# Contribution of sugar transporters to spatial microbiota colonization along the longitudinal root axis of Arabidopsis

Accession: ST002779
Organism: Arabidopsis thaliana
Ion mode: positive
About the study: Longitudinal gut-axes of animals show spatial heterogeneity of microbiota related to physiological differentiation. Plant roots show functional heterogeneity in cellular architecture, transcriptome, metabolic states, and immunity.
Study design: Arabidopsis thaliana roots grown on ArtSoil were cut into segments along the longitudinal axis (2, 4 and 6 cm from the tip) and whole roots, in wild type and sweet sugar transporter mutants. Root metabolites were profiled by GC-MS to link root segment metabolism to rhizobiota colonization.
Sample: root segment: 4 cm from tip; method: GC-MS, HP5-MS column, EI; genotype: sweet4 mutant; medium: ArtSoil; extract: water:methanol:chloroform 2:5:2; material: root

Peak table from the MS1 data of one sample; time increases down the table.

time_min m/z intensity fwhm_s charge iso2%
20.09 247.1 4.0e3 2 1 -
20.09 70.1 4.0e3 2 - -
20.09 113.1 3.5e3 2 - -
20.09 231.1 3.0e3 2 - -
20.09 172.0 2.4e3 2 - -
20.09 138.0 1.6e3 1 - -
20.09 68.0 1.4e3 3 - -
20.09 125.0 1.3e3 3 - -
20.10 201.1 1.1e4 2 1 -
20.10 117.0 8.9e3 3 - -
20.10 111.1 8.3e3 2 - -
20.10 83.1 7.0e3 2 - -
20.10 213.1 5.3e3 2 1 -
20.10 145.0 4.7e3 2 - -
20.10 159.0 4.5e3 2 1 -
20.10 112.1 3.6e3 2 - -
20.10 91.0 3.5e3 3 - -
20.10 173.0 3.3e3 2 - -
20.10 109.1 3.0e3 2 - -
20.10 67.0 3.0e3 4 - -
20.10 123.0 2.7e3 2 - -
20.10 229.1 2.7e3 2 - -
20.10 297.2 2.6e3 2 1 -
20.10 246.1 2.6e3 2 - -
20.10 469.3 2.0e3 2 1 -
20.10 170.0 1.7e3 2 - -
20.10 313.2 9.2e3 2 1 11
20.10 329.2 6.4e3 2 1 -
20.10 97.0 5.5e3 2 - -
20.10 85.1 4.8e3 3 - -
20.10 98.1 4.3e3 2 - -
20.10 169.1 3.6e3 2 - -
20.10 157.0 3.4e3 2 - -
20.10 84.0 3.2e3 2 - -
20.10 81.0 3.2e3 3 - -
20.10 139.1 3.1e3 2 - -
20.10 82.0 3.0e3 2 - -
20.10 228.1 2.4e3 2 - -
20.10 171.0 2.0e3 2 - -
20.10 140.0 1.4e3 2 - -
20.10 154.0 1.3e3 3 - -
20.10 93.0 1.3e3 3 - -
20.10 204.1 9.6e3 2 - -
20.10 129.0 8.2e3 2 - -
20.10 71.1 6.5e3 2 - -
20.10 132.0 4.8e3 3 - -
20.10 156.0 3.5e3 2 - -
20.10 386.3 2.1e3 2 1 -
20.10 116.0 2.0e3 3 - -
20.10 110.1 1.7e3 3 - -
20.10 238.1 1.5e3 2 - -
20.10 121.0 1.3e3 3 - -
20.10 299.1 1.3e3 3 - -
20.11 99.1 2.8e3 3 - -
20.11 296.2 2.3e3 1 - -
20.11 367.3 1.9e3 2 1 15
20.11 206.1 1.4e3 4 - -
20.11 155.0 1.3e3 4 - -
20.11 185.1 6.1e3 2 1 16
20.11 205.0 3.1e3 3 - -
20.13 363.1 1.7e3 2 1 -
20.15 314.0 1.3e3 2 - -
20.33 221.0 4.7e3 2 - -
20.33 295.0 2.3e3 2 1 -
20.33 369.1 1.5e3 2 - -
20.33 222.0 1.5e3 2 - -
20.45 399.3 4.3e3 2 1 11
20.51 361.1 2.7e3 2 - -
20.51 242.1 2.8e3 1 - -
20.51 314.1 2.2e3 2 - -
20.51 243.0 1.7e3 2 - -
20.53 451.0 2.2e3 2 - -
20.53 259.0 1.3e3 2 - -
20.54 348.1 1.4e3 2 1 -
20.57 121.0 2.2e3 2 - -
20.57 184.0 1.9e3 2 - -
20.57 71.1 1.2e4 2 - -
20.57 113.1 6.1e3 2 - -
20.57 98.1 5.0e3 2 - -
20.57 139.1 3.2e3 2 - -
20.57 166.0 3.1e3 2 - -
20.57 125.1 2.6e3 2 - -
20.57 82.0 2.2e3 2 - -
20.57 158.0 1.8e3 2 - -
20.57 83.1 7.1e3 2 - -
20.57 84.0 4.8e3 2 - -
20.57 97.0 4.7e3 2 - -
20.57 203.1 3.1e3 2 - -
20.57 297.2 3.0e3 1 1 -
20.57 157.0 2.1e3 4 - -
20.57 111.1 2.0e3 2 - -
20.57 169.0 1.8e3 2 - -
20.57 315.1 1.6e3 2 - -
20.57 143.0 4.6e3 2 - -
20.57 138.0 1.5e3 2 - -
20.58 361.2 1.1e4 2 1 16
20.58 116.0 2.2e3 2 - -
20.58 161.0 2.0e3 2 - -
20.58 243.0 1.3e3 2 - -
20.58 117.0 6.3e3 2 - -
20.58 271.0 1.5e3 2 - -
20.66 219.1 2.2e3 2 - -
20.66 129.0 4.8e3 2 - -
20.66 243.1 2.5e3 2 - -
20.66 333.1 2.0e3 2 - -
20.66 319.1 1.9e3 2 - -
20.66 231.0 1.3e3 2 - -
20.66 218.1 4.4e3 2 - -
20.66 169.0 3.6e3 2 1 25
20.66 494.2 2.2e3 1 - -
20.66 189.0 1.9e3 3 - -
20.66 143.0 1.9e3 2 - -
20.66 245.0 1.8e3 2 - -
20.66 451.2 1.6e3 2 1 -
20.67 271.1 2.9e3 2 1 22
20.67 305.1 1.6e3 2 - -
20.67 160.0 1.4e3 2 - -
20.71 160.0 1.3e3 2 - -
20.71 117.0 7.6e3 3 - -
20.71 361.2 5.7e3 2 1 18
20.71 132.0 3.9e3 3 - -
20.71 425.4 3.4e3 2 1 13
20.71 117.9 1.4e3 4 - -
20.73 155.0 1.5e3 4 - -
20.73 205.0 8.7e3 2 - -
20.73 145.1 5.9e3 3 - -
20.73 359.0 3.5e3 2 1 -
20.73 323.0 1.6e3 2 - -
20.73 460.0 1.3e3 2 - -
20.74 325.0 9.4e3 2 1 -
20.74 265.0 9.2e3 2 - -
20.74 279.1 7.7e3 2 - -
20.74 339.0 6.5e3 2 1 -
20.74 399.0 6.1e3 2 1 -
20.74 403.0 4.8e3 2 1 -
20.74 417.1 4.8e3 2 1 14
20.74 461.0 4.4e3 2 1 -
20.74 266.0 3.4e3 2 - -
20.74 413.1 3.3e3 2 - -
20.74 249.0 3.2e3 2 1 -
20.74 353.0 3.0e3 2 - -
20.74 219.0 2.7e3 3 - -
20.74 577.2 2.5e3 2 - -
20.74 250.9 2.3e3 3 - -
20.74 285.0 2.0e3 2 1 -
20.74 384.9 2.0e3 2 - -
20.74 414.1 1.9e3 2 - -
20.74 299.0 1.5e3 3 - -
20.74 579.2 1.4e3 2 1 15
20.74 269.9 1.4e3 3 - -
20.74 533.0 1.4e3 2 1 -
20.74 489.1 4.5e3 2 1 30
20.74 475.0 4.5e3 2 1 -
20.74 280.1 3.9e3 2 - -
20.74 206.1 3.3e3 2 - -
20.74 535.0 2.5e3 2 1 -
20.74 487.1 2.1e3 1 - -
20.74 235.0 1.9e3 2 - -
20.74 160.9 1.8e3 3 - -
20.74 578.1 1.8e3 1 - -
20.74 477.0 1.8e3 2 1 25
20.74 443.0 1.4e3 2 - -
20.74 459.0 2.9e3 2 - -
20.74 563.1 1.5e3 2 1 -
20.74 473.0 1.4e3 2 - -
20.74 258.1 1.3e3 2 - -
20.74 462.9 1.3e3 2 - -
20.75 531.3 1.4e3 2 - -
20.77 96.9 2.5e3 4 - -
20.84 361.1 4.4e3 2 1 20
20.85 204.1 8.0e3 2 - -
20.85 284.1 1.5e3 2 - -
20.85 206.0 1.3e3 1 - -
20.86 97.0 2.6e3 13 - -
20.92 315.0 1.6e3 2 - -
20.93 169.0 4.1e3 2 - -
20.93 271.1 2.0e3 2 1 23
20.93 243.0 1.9e3 2 - -
20.93 217.1 1.0e4 2 - -
20.93 361.2 8.8e3 2 1 17
20.93 362.2 3.6e3 2 - -
20.93 196.0 3.1e3 1 - -
20.98 451.1 2.0e3 2 1 22
21.00 361.1 2.4e3 2 - -
21.04 204.0 4.0e3 3 - -
21.04 315.0 2.5e3 2 - -
21.04 197.0 2.4e3 2 - -
21.04 352.1 1.4e3 1 - -
21.05 169.0 2.9e3 2 - -
21.05 299.0 2.7e3 2 - -
21.10 221.1 4.9e3 2 - -
21.10 222.0 1.4e3 2 - -
21.10 369.0 1.3e3 2 - -
21.10 295.1 2.6e3 2 1 -
21.11 68.0 1.6e3 2 - -
21.11 138.0 1.6e3 2 - -
21.11 143.0 4.0e3 2 - -
21.11 172.1 2.7e3 2 - -
21.11 99.0 2.6e3 2 - -
21.11 173.0 2.5e3 2 - -
21.11 185.1 2.2e3 2 - -
21.11 288.1 1.7e3 2 - -
21.11 117.0 9.1e3 2 - -
21.11 111.1 7.9e3 2 - -
21.11 97.1 7.6e3 2 - -
21.11 83.1 7.5e3 2 - -
21.11 129.0 7.4e3 2 - -
21.11 247.1 7.1e3 2 1 -
21.11 71.1 7.0e3 2 - -
21.11 213.1 6.7e3 2 1 -
21.11 145.1 6.0e3 2 - -
21.11 85.1 5.9e3 2 - -
21.11 98.1 5.3e3 2 - -
21.11 95.1 5.1e3 2 - -
21.11 159.0 4.5e3 2 1 -
21.11 81.0 4.4e3 2 - -
21.11 70.1 4.4e3 2 - -
21.11 112.1 4.0e3 2 - -
21.11 84.0 3.9e3 2 - -
21.11 139.1 3.8e3 2 - -
21.11 123.1 3.3e3 2 - -
21.11 157.1 3.0e3 2 - -
21.11 246.1 3.0e3 2 - -
21.11 154.1 2.9e3 1 - -
21.11 156.0 2.9e3 2 - -
21.11 215.1 2.9e3 2 1 -
21.11 229.1 2.4e3 2 - -
21.11 325.2 2.3e3 2 - -
21.11 170.0 2.2e3 1 - -
21.11 497.5 2.2e3 1 1 22
21.11 266.1 2.1e3 2 - -
21.11 137.0 2.0e3 2 - -
21.11 231.1 1.9e3 2 - -
21.11 171.0 1.9e3 2 - -
21.11 340.3 1.6e3 1 - -
21.11 395.3 1.5e3 2 1 -
21.11 198.0 1.4e3 2 - -
21.12 341.2 9.1e3 2 1 -
21.12 357.3 6.3e3 1 1 11
21.12 132.0 3.7e3 2 - -
21.12 113.0 3.5e3 2 - -
21.12 82.1 3.3e3 2 - -
21.12 109.1 3.1e3 2 - -
21.12 110.1 1.8e3 2 - -
21.12 141.0 1.7e3 2 - -
21.12 124.0 1.4e3 1 - -
21.12 228.0 2.0e3 2 - -
21.15 361.1 1.5e3 3 - -
21.19 116.0 2.1e3 3 - -
21.19 68.0 1.8e3 3 - -
21.19 198.0 1.7e3 3 - -
21.19 184.0 1.5e3 3 - -
21.19 232.1 1.4e3 3 - -
21.19 111.1 1.1e4 3 - -
21.19 129.0 1.0e4 3 - -
21.19 97.1 9.9e3 3 - -
21.19 83.1 9.1e3 3 - -
21.19 213.1 8.7e3 2 1 -
21.19 145.1 7.9e3 2 - -
21.19 247.1 7.6e3 2 1 -
21.19 159.1 7.4e3 2 1 -
21.19 132.0 7.0e3 3 - -
21.19 85.1 7.0e3 3 - -
21.19 98.1 6.9e3 3 - -
21.19 70.1 6.7e3 2 - -
21.19 95.1 6.6e3 3 - -
21.19 139.1 5.3e3 3 - -
21.19 113.1 5.2e3 3 - -
21.19 143.0 5.1e3 2 - -
21.19 84.0 4.9e3 3 - -
21.19 231.1 4.9e3 2 - -
21.19 91.0 4.9e3 3 - -
21.19 169.1 4.8e3 3 - -
21.19 99.1 4.4e3 3 - -
21.19 173.1 4.0e3 3 - -
21.19 157.0 3.7e3 3 - -
21.19 215.1 3.7e3 3 1 -
21.19 228.1 3.6e3 2 - -
21.19 67.0 3.5e3 5 - -
21.19 266.2 3.1e3 3 - -
21.19 170.1 3.0e3 2 - -
21.19 125.1 2.8e3 3 - -
21.19 497.4 2.7e3 3 1 -
21.19 130.0 2.6e3 4 - -
21.19 110.1 2.5e3 3 - -
21.19 138.0 2.0e3 3 - -
21.19 199.1 1.7e3 3 1 -
21.19 257.1 1.6e3 3 - -
21.19 140.1 1.4e3 3 - -
21.19 196.0 1.3e3 3 - -
21.19 117.0 1.1e4 3 - -
21.19 71.1 1.0e4 3 - -
21.19 357.3 9.8e3 3 1 11
21.19 112.1 6.1e3 3 - -
21.19 109.1 4.5e3 3 - -
21.19 123.1 4.4e3 3 - -
21.19 82.1 4.4e3 3 - -
21.19 246.1 4.4e3 2 - -
21.19 229.1 4.3e3 3 - -
21.19 172.0 3.9e3 2 - -
21.19 325.2 3.2e3 3 1 -
21.19 171.1 3.0e3 2 - -
21.19 154.1 2.5e3 3 - -
21.19 356.2 2.1e3 3 - -
21.19 121.0 1.8e3 4 - -
21.19 114.0 1.6e3 2 - -
21.19 93.0 1.4e3 4 - -
21.19 158.0 1.4e3 5 - -
21.20 137.1 2.2e3 3 - -
21.20 128.0 1.8e3 3 - -
21.20 230.1 1.7e3 3 - -
21.20 124.0 1.5e3 3 - -
21.20 168.1 1.4e3 3 - -
21.20 250.1 1.3e3 2 - -
21.20 315.0 2.1e3 3 - -
21.21 141.0 1.6e3 4 - -
21.21 81.0 4.8e3 3 - -
21.21 395.4 2.8e3 2 1 -
21.21 72.1 2.5e3 4 - -
21.21 155.1 1.9e3 4 - -
21.21 185.1 9.9e3 2 - -
21.21 156.1 5.3e3 3 - -
21.21 324.3 3.7e3 2 - -
21.21 414.3 2.9e3 2 1 17
21.21 186.0 2.6e3 1 - -
21.22 117.9 1.8e3 4 - -
21.22 211.0 1.5e3 4 - -
21.34 361.1 1.6e3 3 1 25
21.40 204.1 4.6e3 2 - -
21.40 239.0 2.0e3 2 1 -
21.46 219.0 2.8e3 2 - -
21.46 285.0 1.6e3 3 - -
21.46 327.0 1.2e4 2 1 27
21.46 401.0 1.1e4 2 - -
21.46 265.0 9.2e3 2 1 -
21.46 279.1 6.7e3 2 - -
21.46 205.0 6.7e3 2 - -
21.46 339.0 5.1e3 2 - -
21.46 145.1 4.9e3 2 - -
21.46 399.0 4.5e3 2 - -
21.46 402.9 4.1e3 2 1 -
21.46 206.1 3.7e3 2 - -
21.46 475.0 3.3e3 2 1 -
21.46 353.1 2.5e3 2 - -
21.46 459.0 2.2e3 2 1 -
21.46 578.2 2.0e3 2 - -
21.46 322.9 1.7e3 2 - -
21.46 473.0 1.7e3 1 1 -
21.46 384.9 1.6e3 2 1 -
21.46 487.1 1.5e3 2 - -
21.47 415.1 1.2e4 2 1 28
21.47 505.2 1.1e4 2 1 17
21.47 325.0 8.1e3 2 1 -
21.47 402.0 4.8e3 2 - -
21.47 460.9 3.9e3 2 1 30
21.47 489.1 3.8e3 2 1 -
21.47 280.0 3.2e3 2 - -
21.47 413.1 2.8e3 2 - -
21.47 535.0 2.5e3 2 1 -
21.47 340.0 2.3e3 2 - -
21.47 400.0 2.1e3 2 - -
21.47 235.0 1.9e3 2 - -
21.47 414.0 1.6e3 2 - -
21.47 579.1 1.5e3 2 1 20
21.47 477.0 1.4e3 2 1 -
21.47 443.1 1.4e3 2 - -
21.47 491.0 1.3e3 2 1 -
21.47 577.2 3.2e3 2 - -
21.47 251.0 2.4e3 3 - -
21.47 155.0 1.6e3 3 - -
21.49 67.0 1.9e3 2 - -
21.61 137.0 1.7e3 3 - -
21.61 206.1 2.5e3 2 - -
21.61 197.0 3.7e3 2 - -
21.61 259.0 1.9e3 2 - -
21.62 205.1 4.7e3 3 - -
21.62 243.1 2.4e3 2 - -
21.62 169.0 2.3e3 2 - -
21.62 319.1 3.7e3 2 - -
21.62 219.1 3.3e3 2 - -
21.62 345.1 1.4e3 2 - -
21.62 129.0 1.0e4 2 - -
21.62 218.1 8.2e3 2 - -
21.62 318.1 7.5e3 2 - -
21.62 289.1 5.9e3 2 1 30
21.62 305.1 5.1e3 2 - -
21.62 293.1 3.1e3 2 1 -
21.62 231.1 2.5e3 2 - -
21.62 233.1 2.4e3 2 - -
21.62 203.0 1.8e3 2 - -
21.62 199.0 1.7e3 2 1 -
21.62 344.1 1.7e3 2 - -
21.62 320.1 1.6e3 2 - -
21.62 145.0 1.6e3 3 - -
21.62 171.0 1.5e3 2 - -
21.62 246.0 1.5e3 1 - -
21.62 435.2 1.5e3 1 1 -
21.62 232.0 1.4e3 2 - -
21.62 433.2 4.9e3 2 1 -
21.62 230.0 3.2e3 2 - -
